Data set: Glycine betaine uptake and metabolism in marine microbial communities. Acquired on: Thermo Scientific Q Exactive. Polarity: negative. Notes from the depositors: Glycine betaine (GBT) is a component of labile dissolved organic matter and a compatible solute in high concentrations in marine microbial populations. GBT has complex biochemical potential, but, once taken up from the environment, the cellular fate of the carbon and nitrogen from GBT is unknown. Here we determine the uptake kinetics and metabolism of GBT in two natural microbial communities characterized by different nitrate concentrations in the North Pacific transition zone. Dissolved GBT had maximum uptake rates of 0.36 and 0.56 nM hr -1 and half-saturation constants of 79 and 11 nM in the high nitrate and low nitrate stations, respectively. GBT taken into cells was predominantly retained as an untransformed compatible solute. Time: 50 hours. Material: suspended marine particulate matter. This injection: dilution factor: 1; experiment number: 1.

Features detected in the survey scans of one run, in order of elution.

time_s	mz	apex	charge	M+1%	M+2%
108	115.0390	1.2e5	-	-	-
110	60.9667	6.5e5	-	-	-
110	175.0619	3.2e5	-	-	-
110	213.0887	1.7e5	-	-	-
110	117.0183	1.3e5	-	-	-
110	188.0931	1.2e5	-	-	-
111	227.2015	1.4e5	-	-	-
112	68.0130	5.8e5	-	-	-
112	111.0553	5.0e5	-	-	-
112	186.0779	4.0e5	-	-	-
112	138.0663	3.6e5	-	-	-
112	96.0555	3.6e5	-	-	-
112	134.0714	3.2e5	-	-	-
112	173.0825	2.5e5	-	-	-
112	149.0460	2.4e5	-	-	-
112	228.0245	2.1e5	-	-	-
112	108.0555	2.1e5	-	-	-
112	161.0825	1.6e5	-	-	-
112	165.0774	1.6e5	-	-	-
112	160.0620	1.4e5	-	-	-
112	174.0777	1.3e5	-	-	-
113	110.0348	2.9e5	-	-	-
113	229.1444	1.9e5	-	-	-
113	215.1650	1.7e5	-	-	-
113	74.0235	1.4e5	-	-	-
113	93.0082	1.3e5	-	-	-
115	60.9793	2.3e5	-	-	-
115	201.1491	2.0e5	-	-	-
116	289.1810	2.1e5	-	-	-
117	293.1762	5.6e5	1	27	-
117	90.0086	1.9e5	-	-	-
117	333.2075	1.8e5	-	-	-
118	305.1762	3.1e5	-	-	-
118	401.0882	2.0e5	-	-	-
118	87.0076	1.7e5	-	-	-
119	185.1541	6.5e5	-	-	-
119	187.1333	5.0e5	-	-	-
119	307.1917	3.3e5	-	-	-
119	115.0390	1.4e5	-	-	-
120	212.8716	1.7e5	-	-	-
121	141.0004	4.1e5	-	-	-
121	253.1445	3.1e5	-	-	-
121	283.6378	2.6e5	-	-	-
121	209.1543	1.8e5	-	-	-
122	82.0286	6.7e5	-	-	-
122	95.0239	3.6e5	-	-	-
122	210.0591	3.1e5	-	-	-
122	114.0185	2.1e5	-	-	-
122	148.1122	1.5e5	-	-	-
123	60.8695	6.7e5	-	-	-
123	61.0092	1.7e5	-	-	-
123	146.9650	1.3e5	-	-	-
125	61.0269	3.5e5	-	-	-
125	85.0283	3.1e5	-	-	-
125	283.6291	1.7e5	-	-	-
126	228.0200	2.4e5	-	-	-
126	118.9258	1.3e5	-	-	-
127	228.0163	2.3e5	-	-	-
128	309.2074	1.4e5	-	-	-
129	133.0509	4.0e5	-	-	-
130	159.1019	5.8e5	-	-	-
130	150.0663	3.9e5	-	-	-
130	60.9567	3.8e5	-	-	-
130	198.0781	2.3e5	-	-	-
131	63.9994	1.9e5	-	-	-
131	199.1335	1.8e5	-	-	-
133	112.9845	7.0e5	-	-	-
133	207.0117	3.6e5	-	-	-
133	112.9981	1.8e5	-	-	-
135	122.9664	2.1e5	-	-	-
135	188.9388	1.9e5	-	-	-
135	311.1691	1.2e5	-	-	-
135	175.0618	2.9e5	-	-	-
135	60.9779	2.0e5	-	-	-
136	215.1649	2.7e5	-	-	-
136	249.9703	2.6e5	-	-	-
136	187.1335	1.5e5	-	-	-
136	128.0342	9.2e4	-	-	-
137	196.1702	2.2e5	-	-	-
137	351.2177	1.5e5	-	-	-
137	157.0116	1.1e5	-	-	-
138	72.9919	9.7e4	-	-	-
139	199.0066	6.6e5	-	-	-
139	118.0400	4.4e5	-	-	-
139	185.1176	2.4e5	-	-	-
139	228.0116	2.2e5	-	-	-
140	145.0860	4.6e5	-	-	-
140	123.9010	1.4e5	-	-	-
140	183.1021	1.1e5	-	-	-
142	180.0330	3.3e5	-	-	-
142	227.2015	1.5e5	-	-	-
143	179.0344	2.7e5	-	-	-
144	60.9787	3.1e5	-	-	-
144	115.0389	1.0e5	-	-	-
144	90.9702	8.8e4	-	-	-
145	121.0508	5.3e5	-	-	-
145	201.1491	4.4e5	-	-	-
145	157.0512	3.8e5	-	-	-
145	173.0824	2.5e5	-	-	-
145	162.0665	2.1e5	-	-	-
145	74.0235	1.9e5	-	-	-
145	76.9688	1.8e5	-	-	-
145	102.0549	1.6e5	-	-	-
146	173.1176	2.6e5	-	-	-
146	74.9926	1.1e5	-	-	-
147	138.0187	2.5e5	-	-	-
147	162.0777	2.3e5	-	-	-
147	61.0052	1.8e5	-	-	-
147	202.0729	1.5e5	-	-	-
147	135.0667	1.4e5	-	-	-
147	181.9911	4.0e5	-	-	-
147	325.1858	2.2e5	-	-	-
147	148.0697	1.6e5	-	-	-
148	242.1762	3.4e5	-	-	-
148	193.0501	2.5e5	-	-	-
148	149.0760	1.5e5	-	-	-
149	96.0555	1.9e5	-	-	-
150	92.0242	6.5e5	-	-	-
150	131.0353	5.6e5	-	-	-
150	136.0506	5.6e5	-	-	-
150	171.0668	5.5e5	-	-	-
150	171.1020	5.2e5	-	-	-
150	81.0446	4.6e5	-	-	-
150	111.0553	4.4e5	-	-	-
150	159.0668	4.1e5	-	-	-
150	110.0348	3.6e5	-	-	-
150	138.0663	3.4e5	-	-	-
150	122.0348	3.3e5	-	-	-
150	198.0781	2.9e5	-	-	-
150	97.0396	2.2e5	-	-	-
150	164.0820	1.8e5	-	-	-
150	383.0959	1.8e5	-	-	-
150	200.0937	1.5e5	-	-	-
150	161.0826	1.5e5	-	-	-
151	149.0599	3.9e5	-	-	-
151	281.1609	1.1e5	-	-	-
152	154.0865	2.5e5	-	-	-
152	134.0713	1.9e5	-	-	-
152	170.0815	1.4e5	-	-	-
152	146.0350	1.4e5	-	-	-
154	60.9789	2.7e5	-	-	-
154	229.1556	1.2e5	-	-	-
155	125.0346	1.2e5	-	-	-
156	60.9669	6.5e5	-	-	-
156	183.1021	4.1e5	-	-	-
156	187.1334	4.0e5	-	-	-
156	169.0079	2.5e5	-	-	-
156	336.3277	1.4e5	-	-	-
157	61.0173	3.2e5	-	-	-
157	311.1688	1.4e5	-	-	-
158	149.0001	2.2e5	-	-	-
158	199.0972	1.4e5	-	-	-
159	135.0442	2.9e5	-	-	-
160	60.8696	6.9e5	-	-	-
160	92.0205	5.7e5	-	-	-
160	93.0002	5.4e5	-	-	-
160	239.1400	1.3e5	-	-	-
161	105.0447	6.6e5	-	-	-
161	148.0507	5.6e5	-	-	-
161	81.0446	5.2e5	-	-	-
161	123.0553	4.7e5	-	-	-
161	157.0862	4.7e5	-	-	-
161	124.0506	4.1e5	-	-	-
161	147.0667	4.0e5	-	-	-
161	173.0818	3.9e5	-	-	-
161	186.0780	3.7e5	-	-	-
161	177.0775	3.7e5	-	-	-
161	138.0663	3.2e5	-	-	-
161	146.0715	3.2e5	-	-	-
161	172.0623	2.5e5	-	-	-
161	108.0556	2.3e5	-	-	-
161	149.0460	2.0e5	-	-	-
161	160.0509	1.5e5	-	-	-
161	187.0971	1.4e5	-	-	-
161	87.0076	1.3e5	-	-	-
161	201.0771	1.0e5	-	-	-
162	159.1019	7.0e5	-	-	-
162	169.0863	5.6e5	-	-	-
162	143.0704	5.3e5	-	-	-
162	185.0817	3.9e5	-	-	-
162	61.0270	3.4e5	-	-	-
162	185.1176	1.7e5	-	-	-
162	155.0706	1.3e5	-	-	-
163	96.9590	5.0e5	-	-	-
163	243.1602	2.6e5	-	-	-
163	61.0368	1.9e5	-	-	-
163	115.0390	1.2e5	-	-	-
164	163.0617	7.0e5	-	-	-
164	134.0350	5.9e5	-	-	-
164	136.0507	5.8e5	-	-	-
164	150.0664	5.1e5	-	-	-
164	66.0086	4.9e5	-	-	-
164	122.0349	4.2e5	-	-	-
164	157.0512	4.2e5	-	-	-
164	110.0348	3.6e5	-	-	-
164	189.0776	3.5e5	-	-	-
164	175.0619	3.0e5	-	-	-
164	97.0396	2.3e5	-	-	-
164	162.0777	2.1e5	-	-	-
164	161.0460	2.0e5	-	-	-
164	134.0715	2.0e5	-	-	-
164	202.0732	1.8e5	-	-	-
164	137.0348	1.5e5	-	-	-
164	174.0777	1.5e5	-	-	-
164	160.0621	1.5e5	-	-	-
164	200.0937	1.4e5	-	-	-
164	164.0822	1.4e5	-	-	-
164	146.0544	1.0e5	-	-	-
164	239.1059	9.3e4	-	-	-
165	90.9702	2.0e5	-	-	-
165	129.0547	1.9e5	-	-	-
165	118.9257	1.2e5	-	-	-
166	95.0240	3.2e5	-	-	-
166	125.0346	1.6e5	-	-	-
166	116.0244	1.5e5	-	-	-
167	74.9926	2.4e5	-	-	-
167	117.0183	1.0e5	-	-	-
168	120.0556	6.9e5	-	-	-
168	131.0353	6.8e5	-	-	-
168	171.0667	6.7e5	-	-	-
168	130.0401	6.5e5	-	-	-
168	118.0400	6.1e5	-	-	-
168	159.0668	4.5e5	-	-	-
168	61.0036	3.3e5	-	-	-
168	144.0558	2.9e5	-	-	-
168	60.9787	2.4e5	-	-	-
168	198.0781	2.3e5	-	-	-
168	90.0086	2.1e5	-	-	-
168	190.0730	1.7e5	-	-	-
170	68.0130	6.1e5	-	-	-
170	82.0286	5.7e5	-	-	-
170	99.0188	3.5e5	-	-	-
170	164.0346	2.1e5	-	-	-
170	180.9574	1.2e5	-	-	-
171	246.9299	1.2e5	-	-	-
171	146.0238	9.7e4	-	-	-
171	88.0028	8.4e4	-	-	-
172	96.9687	1.0e5	-	-	-
172	208.0613	9.1e4	-	-	-
172	141.0005	7.8e4	-	-	-
173	294.9039	1.4e5	-	-	-
173	87.0076	1.2e5	-	-	-
174	311.1691	1.1e5	-	-	-
177	72.0079	2.0e5	-	-	-
178	122.9665	1.6e5	-	-	-
178	123.9010	1.6e5	-	-	-
178	110.0348	1.5e5	-	-	-
178	108.0192	1.5e5	-	-	-
178	112.9981	1.5e5	-	-	-
179	60.9793	3.0e5	-	-	-
179	228.0060	2.2e5	-	-	-
179	157.0116	1.2e5	-	-	-
180	60.8695	5.8e5	-	-	-
180	60.9570	3.0e5	-	-	-
181	133.0510	5.9e5	-	-	-
181	131.0353	5.9e5	-	-	-
181	157.0511	5.3e5	-	-	-
181	175.0619	2.9e5	-	-	-
181	189.0776	2.2e5	-	-	-
181	210.0781	1.6e5	-	-	-
185	87.0076	1.4e5	-	-	-
185	141.0005	8.7e4	-	-	-
186	114.0185	2.1e5	-	-	-
187	61.0271	3.3e5	-	-	-
187	102.0549	1.5e5	-	-	-
188	61.0359	3.5e5	-	-	-
188	228.0022	1.8e5	-	-	-
190	88.0028	1.0e5	-	-	-
191	196.9100	2.1e5	-	-	-
192	61.0168	6.2e5	-	-	-
192	68.0130	3.9e5	-	-	-
192	138.0663	3.2e5	-	-	-
192	65.9972	2.5e5	-	-	-
192	96.0556	1.8e5	-	-	-
192	95.0240	1.8e5	-	-	-
192	110.0348	1.4e5	-	-	-
193	76.9688	2.0e5	-	-	-
193	166.9568	1.0e5	-	-	-
195	91.0209	4.8e5	-	-	-
195	117.0183	1.0e5	-	-	-
196	99.9247	1.5e5	-	-	-
196	239.1399	1.4e5	-	-	-
197	129.0547	1.1e5	-	-	-
198	60.9568	3.4e5	-	-	-
198	60.9672	2.9e5	-	-	-
198	325.1846	9.6e4	-	-	-
200	61.0358	3.5e5	-	-	-
200	311.1692	1.7e5	-	-	-
200	115.0390	1.1e5	-	-	-
203	92.0494	1.4e5	-	-	-
204	125.0346	3.1e5	-	-	-
205	105.0446	7.0e5	-	-	-
205	130.0401	6.7e5	-	-	-
205	120.0557	5.7e5	-	-	-
205	121.0509	5.4e5	-	-	-
205	118.0401	4.9e5	-	-	-
205	148.0508	4.2e5	-	-	-
205	150.0665	4.1e5	-	-	-
205	110.0349	1.5e5	-	-	-
207	188.9389	2.3e5	-	-	-
207	88.0028	1.7e5	-	-	-
208	336.3275	1.4e5	-	-	-
209	61.0063	1.4e5	-	-	-
209	90.9702	9.3e4	-	-	-
210	141.0005	1.2e5	-	-	-
211	146.9651	1.1e5	-	-	-
213	137.9395	1.6e5	-	-	-
213	187.0616	1.2e5	-	-	-
214	154.0865	1.5e5	-	-	-
215	82.0286	3.7e5	-	-	-
215	131.0353	2.7e5	-	-	-
215	107.0240	2.6e5	-	-	-
215	124.0506	2.6e5	-	-	-
215	157.0512	2.6e5	-	-	-
215	74.0235	1.5e5	-	-	-
215	112.9845	1.3e5	-	-	-
216	91.0290	6.3e5	-	-	-
216	121.0509	5.0e5	-	-	-
216	133.0510	4.0e5	-	-	-
216	136.0506	3.9e5	-	-	-
216	148.0507	3.4e5	-	-	-
216	163.0617	3.4e5	-	-	-
216	122.0349	2.7e5	-	-	-
216	114.0185	2.6e5	-	-	-
216	186.0780	2.5e5	-	-	-
216	177.0776	2.3e5	-	-	-
216	162.0665	1.7e5	-	-	-
219	60.9567	3.2e5	-	-	-
219	74.9926	1.5e5	-	-	-
220	110.9747	6.8e5	-	-	-
220	129.0912	1.5e5	-	-	-
221	116.9334	3.4e5	-	-	-
221	311.1691	1.5e5	-	-	-
222	145.0511	6.2e5	-	-	-
222	82.9529	4.1e5	-	-	-
222	82.0287	3.6e5	-	-	-
222	284.2680	2.9e5	-	-	-
222	137.0347	2.9e5	-	-	-
222	97.0396	1.7e5	-	-	-
222	281.2488	1.2e5	-	-	-
224	87.0077	1.0e5	-	-	-
225	93.0447	1.5e5	-	-	-
226	186.0064	2.7e5	-	-	-
227	92.0242	5.4e5	-	-	-
227	105.0447	3.9e5	-	-	-
227	99.0189	3.7e5	-	-	-
227	111.0553	3.6e5	-	-	-
227	81.0446	3.4e5	-	-	-
227	134.0714	1.6e5	-	-	-
227	146.0715	1.3e5	-	-	-
227	175.0620	1.3e5	-	-	-
227	129.0550	1.2e5	-	-	-
227	185.0821	7.6e4	-	-	-
228	82.0286	4.7e5	-	-	-
228	134.0350	3.2e5	-	-	-
228	171.0668	2.8e5	-	-	-
228	213.0733	1.6e5	-	-	-
228	123.9010	1.5e5	-	-	-
230	336.3279	1.1e5	-	-	-
231	61.9985	1.9e5	-	-	-
232	90.9702	1.0e5	-	-	-
233	122.9665	1.8e5	-	-	-
237	99.9247	1.2e5	-	-	-
238	228.9318	2.7e5	-	-	-
238	95.9789	9.5e4	-	-	-
240	114.9351	5.5e5	-	-	-
241	120.0556	5.3e5	-	-	-
241	133.0510	4.4e5	-	-	-
241	121.0509	4.2e5	-	-	-
241	131.0353	4.0e5	-	-	-
241	107.0433	3.9e5	-	-	-
241	118.0400	3.4e5	-	-	-
241	136.0506	3.3e5	-	-	-
241	171.0669	3.3e5	-	-	-
241	157.0511	3.3e5	-	-	-
241	130.0401	3.0e5	-	-	-
241	60.9567	2.9e5	-	-	-
241	159.0668	2.6e5	-	-	-
241	198.0781	2.2e5	-	-	-
241	146.0715	1.6e5	-	-	-
241	162.0666	1.6e5	-	-	-
241	173.0825	1.5e5	-	-	-
243	61.0269	3.3e5	-	-	-
243	61.0367	1.4e5	-	-	-
244	150.0664	2.1e5	-	-	-
244	175.0619	1.3e5	-	-	-
245	210.0592	2.2e5	-	-	-
245	125.0345	1.2e5	-	-	-
245	311.1691	1.1e5	-	-	-
246	111.0553	2.7e5	-	-	-
246	99.0188	2.3e5	-	-	-
246	129.0548	1.2e5	-	-	-
249	87.0076	1.7e5	-	-	-
249	227.9911	1.7e5	-	-	-
249	80.9156	1.4e5	-	-	-
249	137.9396	1.3e5	-	-	-
250	339.9044	4.7e5	-	-	-
250	122.9665	1.8e5	-	-	-
250	74.9926	1.6e5	-	-	-
250	117.0183	1.1e5	-	-	-
